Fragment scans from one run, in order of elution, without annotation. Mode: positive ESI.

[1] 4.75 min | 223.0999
-----
101.947		222
110.975		94
120.999		90
121.026		330
122.039		143
122.946		75
128.990		116
134.945		79
135.949		90
140.958		208
142.949		77
149.024		999
150.027		84
158.967		102
159.015		92
159.970		73
160.991		77
162.938		77
167.013		73
168.963		80
174.981		82
175.110		128
185.055		102
194.099		116
198.026		59
198.956		124
-----

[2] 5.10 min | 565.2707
-----
135.075		208
145.101		172
206.130		163
225.112		175
228.063		226
241.148		166
251.110		163
259.079		160
278.111		166
281.116		166
303.088		184
312.965		160
320.146		190
337.177		154
395.470		229
397.924		199
405.234		187
416.842		157
418.102		169
439.153		999
439.196		166
440.165		229
479.189		157
481.207		190
503.239		157
505.215		157
547.257		245
565.264		302
-----

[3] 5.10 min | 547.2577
-----
107.087		166
135.087		120
169.086		125
173.130		146
182.113		156
231.087		140
262.966		138
273.066		130
283.108		148
288.991		120
337.415		130
349.140		135
353.052		117
359.083		164
361.103		122
374.345		122
385.196		133
389.143		164
393.762		133
405.162		125
423.139		133
451.202		114
474.119		114
487.221		117
515.867		127
529.274		180
539.667		156
547.251		999
-----

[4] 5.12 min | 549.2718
-----
104.108		149
132.103		170
181.085		170
184.078		173
185.084		212
200.081		194
203.053		173
235.089		140
237.138		134
277.109		173
279.153		161
297.123		158
320.117		170
337.166		134
346.171		146
348.170		191
352.984		134
363.167		140
385.208		161
387.214		137
389.178		164
452.864		143
453.758		149
459.277		149
487.300		164
491.213		152
547.254		236
549.268		999
-----

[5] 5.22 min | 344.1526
-----
98.971		303
103.021		174
109.114		195
129.056		171
131.001		227
131.023		185
135.119		169
146.021		185
147.030		775
156.036		825
165.039		182
173.033		169
182.032		300
195.001		179
209.055		185
219.056		440
221.044		177
225.010		208
228.058		670
237.064		337
263.122		999
264.129		240
293.057		567
294.056		216
307.161		187
311.070		198
321.043		185
344.149		398
-----

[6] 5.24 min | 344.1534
-----
97.028		218
131.004		423
133.105		199
135.119		187
138.033		280
147.029		408
156.036		999
158.999		283
166.075		193
170.028		227
171.117		190
173.004		199
180.042		190
181.099		187
182.032		190
183.116		190
191.040		405
215.023		193
228.056		697
235.898		212
237.062		489
255.020		196
263.123		968
290.147		320
307.158		311
308.170		296
311.064		386
344.150		386
-----

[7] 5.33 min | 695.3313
-----
107.968		26
123.083		26
160.078		29
163.060		27
168.094		27
258.160		21
275.114		23
279.160		26
282.913		26
296.132		24
331.178		21
344.060		26
350.949		23
356.146		127
356.653		24
357.152		26
358.147		20
365.202		20
368.148		25
369.202		25
409.177		27
467.180		20
533.273		52
555.913		25
593.159		25
629.024		23
692.847		24
695.325		999
-----

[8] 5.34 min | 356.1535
-----
98.974		120
119.084		166
131.002		267
138.027		141
143.081		128
147.030		289
149.013		121
156.036		634
158.034		143
158.998		259
161.131		126
182.032		160
194.096		329
200.050		125
201.010		112
203.021		118
219.019		115
228.055		241
237.066		110
261.024		150
275.121		999
279.037		114
293.055		311
294.057		102
311.067		393
313.148		484
331.165		121
356.152		429
-----

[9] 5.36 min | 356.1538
-----
131.000		185
138.027		77
147.031		255
149.014		71
156.037		351
157.044		69
158.996		239
170.995		115
177.006		105
191.038		127
194.096		223
201.093		71
203.024		113
210.048		87
219.020		87
219.052		154
228.056		307
229.098		76
237.061		152
261.027		111
275.124		999
276.122		89
279.043		73
293.053		394
311.061		156
313.145		230
321.046		81
331.158		75
-----

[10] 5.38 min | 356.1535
-----
127.045		316
131.000		267
147.030		388
156.036		999
158.995		301
174.032		187
182.037		198
182.997		227
194.091		313
203.025		181
205.034		204
228.057		218
228.150		198
230.048		212
237.062		560
239.205		190
254.188		184
259.030		184
259.976		235
275.123		867
277.122		187
293.053		669
293.154		201
296.143		187
313.149		439
331.160		253
338.142		190
356.156		356
-----

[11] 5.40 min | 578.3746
-----
104.104		290
105.129		141
108.965		172
132.103		237
178.113		300
184.075		439
185.076		182
219.101		141
245.120		134
267.093		134
294.136		146
307.179		119
309.139		119
351.150		144
354.976		217
364.153		139
388.227		149
393.075		121
408.336		131
408.839		144
415.887		126
426.243		151
462.020		134
560.351		807
561.355		303
576.339		159
576.367		119
578.371		999
-----

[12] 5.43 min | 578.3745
-----
104.105		846
111.040		202
131.087		172
132.098		285
134.112		187
161.134		224
175.110		227
178.101		175
184.070		169
185.081		165
202.065		199
227.087		178
237.141		224
242.119		169
276.129		230
279.167		190
309.125		205
319.121		172
335.170		202
346.186		187
347.127		178
386.795		230
519.303		193
560.355		533
561.349		211
575.280		221
576.350		447
578.367		999
-----

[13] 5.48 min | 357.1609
-----
131.000		577
131.089		203
135.001		185
147.030		488
152.082		190
152.134		183
156.036		999
158.997		274
166.083		190
182.035		318
192.053		211
219.049		193
220.056		185
228.055		433
229.060		287
237.062		386
261.030		237
266.114		250
275.040		216
275.125		279
276.130		960
277.131		258
277.211		222
293.051		538
311.062		404
315.158		232
355.191		232
357.159		316
-----

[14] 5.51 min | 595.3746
-----
104.107		217
132.101		743
133.108		492
137.062		237
176.091		334
177.125		153
181.048		189
233.130		156
234.132		209
293.142		209
306.153		999
313.119		217
320.170		259
325.129		156
325.171		195
346.184		637
351.176		203
365.190		170
386.223		223
387.225		476
388.232		175
405.237		159
468.250		559
469.257		228
470.260		231
471.257		164
485.166		170
497.327		164
-----

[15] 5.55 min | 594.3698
-----
104.107		173
159.082		59
173.022		57
180.080		69
180.149		80
184.073		135
237.110		64
239.124		57
253.116		58
260.050		71
306.148		94
314.215		60
324.888		59
331.262		97
332.263		61
333.274		64
379.223		59
386.225		60
405.302		73
406.305		128
423.310		71
430.398		72
468.257		999
469.259		197
504.277		147
527.987		70
561.345		72
594.371		92
-----

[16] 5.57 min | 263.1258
-----
82.977		158
93.066		158
94.074		185
103.023		206
105.025		203
107.086		237
109.056		174
117.021		163
119.022		214
124.989		192
125.018		182
131.001		896
132.005		345
133.004		158
136.115		174
147.030		506
149.013		999
149.098		158
149.132		158
156.036		503
156.980		195
158.034		163
158.994		271
174.045		158
191.023		253
203.018		195
203.064		158
225.079		237
-----

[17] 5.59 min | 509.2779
-----
103.038		55
104.105		83
131.094		50
132.100		101
140.990		51
161.132		57
164.081		51
171.101		52
178.112		50
179.065		50
179.104		53
203.053		72
223.095		52
233.161		62
243.099		54
244.058		64
245.061		56
263.118		56
279.037		67
295.157		66
307.217		67
319.082		57
326.958		82
337.195		58
348.222		55
448.264		51
449.145		52
509.272		999
-----

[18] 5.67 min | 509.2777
-----
104.103		386
107.970		949
109.104		453
113.094		437
177.088		521
185.038		504
213.091		470
261.036		411
267.194		428
277.168		487
311.150		496
312.964		428
315.144		445
323.208		521
335.173		428
339.149		395
345.205		395
345.937		428
360.800		411
374.799		512
375.088		411
381.132		445
403.288		512
419.193		781
422.381		403
423.826		487
434.330		411
507.318		999
-----

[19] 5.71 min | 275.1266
-----
91.053		95
97.028		139
98.974		260
105.069		129
109.028		108
111.017		92
112.990		193
117.070		118
119.016		120
119.086		89
121.100		104
131.001		999
140.986		163
143.002		115
143.084		87
145.100		108
147.031		199
149.012		453
156.036		577
158.995		190
159.114		127
170.999		109
177.007		124
188.967		92
191.022		186
203.024		164
217.037		125
251.043		143
-----

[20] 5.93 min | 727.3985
-----
109.101		455
119.084		619
121.101		523
131.086		855
133.105		592
145.050		486
145.100		783
147.078		370
147.116		380
159.116		794
161.133		496
175.151		513
185.131		544
188.153		393
199.148		356
201.165		404
213.168		534
215.178		540
223.150		489
227.186		465
269.229		428
283.237		445
293.229		999
311.235		537
312.238		520
313.249		376
403.284		407
404.284		417
-----

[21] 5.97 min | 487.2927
-----
101.955		116
104.107		80
110.979		73
123.121		83
139.073		73
148.118		94
175.107		73
185.039		73
198.051		74
225.103		97
235.198		83
280.005		97
289.123		74
303.198		65
338.904		67
355.681		71
362.908		65
367.220		83
373.079		88
378.267		74
391.155		89
405.782		79
417.227		76
427.176		83
431.233		97
440.853		70
452.889		86
487.287		999
-----

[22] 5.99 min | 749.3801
-----
107.964		67
151.109		51
181.120		56
235.034		57
254.197		44
277.148		57
321.050		46
338.966		57
347.164		45
365.077		69
392.045		49
408.895		48
414.953		46
455.081		54
457.300		44
481.120		49
490.882		59
493.248		51
506.763		54
520.346		56
531.757		47
542.754		55
545.061		65
550.464		45
591.081		52
705.209		47
747.358		50
749.371		999
-----

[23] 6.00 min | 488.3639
-----
86.093		49
104.106		601
105.110		53
116.076		73
131.943		48
132.100		273
133.102		58
193.096		68
215.080		52
219.979		49
229.116		51
235.049		54
261.120		51
271.099		62
311.256		57
319.231		58
325.078		73
332.123		59
370.971		54
372.099		60
372.986		61
380.857		65
403.292		65
405.257		55
409.152		55
420.236		60
447.253		56
488.361		999
-----

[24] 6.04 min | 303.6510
-----
95.084		190
104.106		297
112.991		333
117.067		201
119.013		187
119.084		195
122.017		182
122.107		171
125.000		330
128.043		173
128.058		165
129.068		182
131.085		171
132.089		209
184.071		831
185.022		182
189.127		176
211.940		179
212.235		999
213.245		220
222.080		168
228.980		239
240.101		793
246.143		171
265.103		171
266.203		195
285.240		187
286.257		190
-----

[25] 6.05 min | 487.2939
-----
181.123		83
194.976		66
196.148		63
199.996		51
210.956		56
236.201		49
247.174		59
260.092		75
261.033		56
274.152		59
275.049		52
287.096		64
290.244		59
294.908		70
333.900		64
345.242		62
348.839		54
359.184		55
368.278		53
383.230		67
391.837		52
428.856		72
451.332		88
452.348		54
461.088		66
485.230		50
485.307		61
487.287		999
-----

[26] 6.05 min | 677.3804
-----
104.109		677
135.100		666
146.986		688
229.089		555
251.129		655
273.194		544
334.194		599
337.232		544
347.123		588
347.168		577
349.210		644
363.239		666
369.260		577
377.200		633
391.199		566
448.285		644
452.851		766
457.122		621
463.835		577
474.049		599
475.063		599
481.977		844
491.822		544
507.261		577
530.107		544
531.281		999
533.255		633
590.320		533
-----

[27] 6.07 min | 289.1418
-----
109.019		167
110.974		153
117.069		130
118.027		283
119.015		160
130.084		146
131.000		213
132.087		141
147.030		158
149.012		151
152.987		132
156.036		999
157.033		155
158.049		148
169.100		176
171.094		151
180.965		176
203.021		134
205.029		132
214.004		144
219.016		202
228.027		132
236.984		130
237.067		132
245.026		141
254.944		130
259.094		144
277.066		139
-----

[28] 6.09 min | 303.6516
-----
91.055		336
104.107		669
109.987		202
112.990		999
124.999		458
129.066		284
136.933		987
154.939		241
158.038		229
162.946		449
180.957		232
181.026		284
184.073		666
185.070		300
190.066		238
192.956		318
198.966		266
206.957		208
210.966		394
212.236		254
231.069		241
232.141		199
236.984		214
240.104		593
263.001		382
265.105		306
296.057		315
301.147		284
-----

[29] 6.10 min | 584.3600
-----
104.107		73
119.091		82
137.057		68
170.014		102
221.105		68
226.014		74
249.165		76
265.149		80
301.171		86
333.172		78
339.131		72
367.199		99
368.194		73
383.268		68
385.266		140
397.169		68
397.316		74
405.137		69
425.268		85
481.257		145
497.221		72
503.178		78
525.280		999
525.384		68
526.286		161
527.298		103
557.783		83
562.383		106
-----

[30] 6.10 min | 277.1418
-----
92.056		187
102.012		187
105.070		194
111.018		217
119.082		177
121.097		177
123.018		184
131.001		699
134.938		190
147.030		241
149.012		515
153.041		210
156.035		999
165.038		207
166.083		197
171.041		190
177.006		204
178.003		274
188.965		197
191.024		204
193.124		220
201.005		200
207.100		230
213.056		204
229.990		184
233.037		274
249.133		184
254.210		194
-----

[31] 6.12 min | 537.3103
-----
104.104		70
107.084		70
113.060		83
132.102		95
139.040		70
146.049		85
151.112		83
158.997		79
185.132		66
199.154		79
204.055		65
206.994		74
217.087		96
223.098		87
249.184		73
275.997		79
294.143		79
305.135		73
319.110		95
349.247		69
359.222		73
360.868		66
383.015		65
405.205		72
437.242		69
441.313		65
535.283		76
537.305		999
-----

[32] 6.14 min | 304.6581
-----
86.108		150
104.106		352
105.067		122
112.009		124
124.999		204
135.054		126
136.933		270
147.112		126
149.032		126
156.035		154
161.135		116
162.947		162
180.957		118
181.026		306
184.073		636
189.138		122
198.971		160
210.967		179
233.081		114
240.100		999
241.094		131
245.083		114
255.093		126
259.207		116
263.128		114
266.112		205
271.132		118
282.121		124
-----

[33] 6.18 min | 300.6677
-----
97.068		406
104.105		658
106.117		374
109.102		419
111.989		438
117.073		387
124.989		361
129.067		432
131.087		400
132.102		999
133.099		458
149.098		354
153.078		374
155.084		367
168.975		361
175.144		387
179.037		354
191.072		367
191.149		387
206.121		458
209.048		490
232.111		425
233.946		438
234.052		425
234.902		361
240.104		412
245.151		354
289.102		354
-----

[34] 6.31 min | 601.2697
-----
145.103		54
189.124		44
199.150		82
209.015		42
229.165		46
241.005		41
242.283		46
250.952		43
268.957		41
276.083		41
325.218		47
343.028		61
343.189		43
363.241		67
370.852		44
373.254		47
386.853		44
405.221		51
415.229		52
437.259		49
449.275		41
450.850		42
458.088		46
476.530		43
485.123		48
545.317		47
570.269		41
601.262		999
-----

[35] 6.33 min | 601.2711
-----
104.105		877
109.104		544
122.072		689
160.124		633
223.979		566
229.149		555
270.981		555
277.165		610
283.007		588
289.001		655
293.168		566
293.243		577
301.126		700
345.021		633
356.222		588
371.225		533
375.200		910
393.263		999
427.218		555
440.666		610
445.223		677
463.189		566
484.764		610
491.227		588
494.293		555
509.204		599
545.350		610
570.331		577
-----

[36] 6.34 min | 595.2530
-----
120.962		155
139.010		161
171.117		139
193.130		177
203.016		145
217.049		161
222.959		190
227.132		161
228.069		171
228.950		145
231.130		206
235.132		169
246.955		155
264.969		356
282.985		289
303.244		155
313.208		190
331.160		145
357.008		252
361.285		155
364.207		150
369.210		158
376.041		174
383.176		155
423.184		166
432.201		150
491.756		182
595.245		999
-----

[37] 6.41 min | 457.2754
-----
107.964		46
120.965		56
135.061		42
137.060		42
145.997		54
164.007		50
176.990		159
183.062		42
195.001		140
207.103		51
209.075		43
220.034		45
263.198		43
267.184		40
292.135		49
313.972		49
331.151		57
345.201		64
354.841		56
368.236		53
371.221		58
404.388		45
417.237		999
418.230		72
422.254		45
434.223		49
455.217		62
455.251		47
-----

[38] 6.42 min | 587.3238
-----
104.105		133
123.081		40
131.005		37
137.100		43
151.117		39
163.073		43
165.980		68
184.075		90
197.086		43
242.048		52
273.112		39
293.215		68
300.164		38
302.146		38
305.062		39
331.247		39
347.220		39
355.160		41
369.280		53
371.226		43
373.010		37
375.189		42
383.160		44
389.297		46
418.310		42
460.857		42
531.336		45
587.317		999
-----

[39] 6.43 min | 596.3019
-----
107.083		169
110.021		172
120.968		392
122.973		161
143.092		177
144.979		196
146.982		381
161.114		185
207.999		999
209.087		164
221.149		166
236.161		158
258.835		193
277.049		183
293.120		166
336.921		210
361.095		158
375.050		204
387.244		158
389.303		207
390.311		242
391.282		164
408.264		158
411.282		185
413.273		161
493.213		169
505.196		191
535.276		252
-----

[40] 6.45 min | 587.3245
-----
104.107		102
133.095		139
172.052		139
184.069		219
191.100		117
193.044		104
221.117		129
231.017		100
269.074		119
285.130		108
292.047		111
306.154		111
371.218		106
379.200		108
385.196		115
389.304		98
405.280		182
414.844		111
418.289		127
436.019		106
440.832		104
467.279		100
478.539		104
501.218		117
508.579		129
549.330		102
572.209		108
587.316		999
-----

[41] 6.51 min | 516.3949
-----
104.107		576
113.058		134
123.061		111
132.103		226
140.042		117
169.084		105
170.077		126
191.075		145
203.056		105
220.070		94
221.117		111
231.102		103
282.913		111
320.071		126
324.838		151
352.252		96
371.873		119
373.148		124
377.261		145
390.479		96
399.262		109
410.289		103
421.217		126
425.237		103
451.231		105
477.161		94
514.309		155
516.391		999
-----

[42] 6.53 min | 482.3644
-----
104.106		999
105.111		288
123.081		195
125.001		151
145.104		309
147.997		128
150.101		122
166.071		146
179.107		140
184.072		390
195.005		192
195.135		172
227.094		143
240.099		128
265.114		201
280.126		122
304.281		131
306.765		198
309.168		163
315.149		128
341.162		128
395.221		137
421.340		125
422.219		149
424.861		178
434.244		146
449.256		149
482.364		265
-----

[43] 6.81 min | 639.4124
-----
106.059		135
123.074		148
123.114		138
181.077		158
184.075		189
195.095		114
209.083		192
226.952		106
270.310		109
288.923		132
291.194		109
293.054		109
317.203		140
327.177		140
332.969		138
334.201		161
361.208		143
365.130		127
369.217		122
373.241		114
385.191		132
409.221		132
492.850		127
538.894		130
539.809		119
541.725		117
579.310		117
639.408		999
-----

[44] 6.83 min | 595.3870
-----
104.105		181
107.968		257
145.103		181
152.070		161
184.073		175
185.065		192
192.942		188
221.111		161
235.974		202
245.154		154
246.055		181
295.205		212
302.149		150
374.252		164
377.891		161
379.196		185
387.139		205
392.313		161
405.169		157
408.971		171
498.792		181
509.273		195
513.076		168
518.233		240
531.184		154
533.254		157
534.385		178
595.381		999
-----

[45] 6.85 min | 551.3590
-----
109.973		178
153.048		133
165.105		178
168.113		168
184.073		843
195.098		206
211.094		178
232.936		136
258.103		143
258.227		133
270.310		184
279.163		146
306.144		159
323.212		152
349.225		155
349.887		149
367.342		380
373.225		149
397.213		184
405.301		171
407.215		203
427.217		168
438.321		235
442.292		149
461.266		276
486.759		165
491.270		136
551.354		999
-----

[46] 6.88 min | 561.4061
-----
104.107		377
123.046		377
133.953		391
137.092		426
154.025		377
181.120		398
209.072		398
210.055		412
236.143		398
259.143		440
336.947		426
337.120		363
349.206		377
353.189		461
363.215		999
364.852		356
377.849		370
379.103		489
381.183		447
443.800		426
463.278		349
469.350		377
491.341		377
507.493		384
515.311		363
520.142		356
559.339		398
559.386		377
-----

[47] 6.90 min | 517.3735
-----
104.106		837
105.110		147
117.994		213
132.098		197
133.104		271
158.969		279
187.153		213
188.115		217
229.025		186
246.133		155
273.160		170
283.911		163
311.084		182
347.249		209
349.240		155
361.189		209
364.172		147
384.856		166
387.856		194
395.121		186
404.196		159
426.830		174
449.279		225
460.356		155
463.792		190
475.171		337
515.265		213
517.373		999
-----

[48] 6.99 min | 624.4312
-----
146.982		107
149.093		98
151.112		129
159.122		111
184.073		999
197.074		96
205.089		115
206.102		103
224.108		127
238.086		100
265.185		105
269.163		100
321.122		123
323.176		103
325.111		115
333.231		96
361.001		111
364.154		140
365.157		98
368.351		107
407.223		98
408.340		107
421.903		125
426.243		94
508.306		96
587.382		96
622.022		111
622.334		150
-----

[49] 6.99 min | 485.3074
-----
125.025		64
145.994		62
176.992		97
179.146		54
195.000		67
220.033		55
270.258		69
279.154		57
294.204		74
295.318		55
312.332		91
331.153		49
351.143		46
353.123		64
368.215		66
372.230		47
401.170		60
405.835		44
427.251		61
445.271		999
446.269		151
451.256		50
463.784		70
470.304		86
482.257		53
482.409		55
483.251		66
483.277		60
-----

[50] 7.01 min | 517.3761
-----
107.966		865
123.042		701
149.025		715
159.128		775
168.155		775
183.054		879
212.947		805
226.941		894
227.127		701
233.080		954
237.068		760
253.102		730
253.133		909
259.060		686
293.175		805
302.905		715
304.886		790
307.170		671
311.917		999
325.104		790
356.159		715
359.966		820
371.145		746
389.301		686
399.220		760
407.308		820
429.682		760
432.877		760
-----

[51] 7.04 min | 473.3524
-----
107.972		83
159.055		114
166.985		91
244.974		95
263.118		79
265.104		114
291.232		99
296.068		114
296.188		87
299.895		112
300.927		85
315.131		145
331.074		93
342.869		81
353.108		124
363.281		85
371.279		116
373.976		108
377.173		77
387.254		74
394.225		126
394.264		120
411.242		101
415.247		83
415.348		91
417.301		99
471.317		101
473.345		999
-----

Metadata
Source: Acropora yongei
MS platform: maXis
Method: C18 UPLC, positive ESI, maXis Q-TOF
Extract: 70% methanol
Material: coral tissue extract
Study: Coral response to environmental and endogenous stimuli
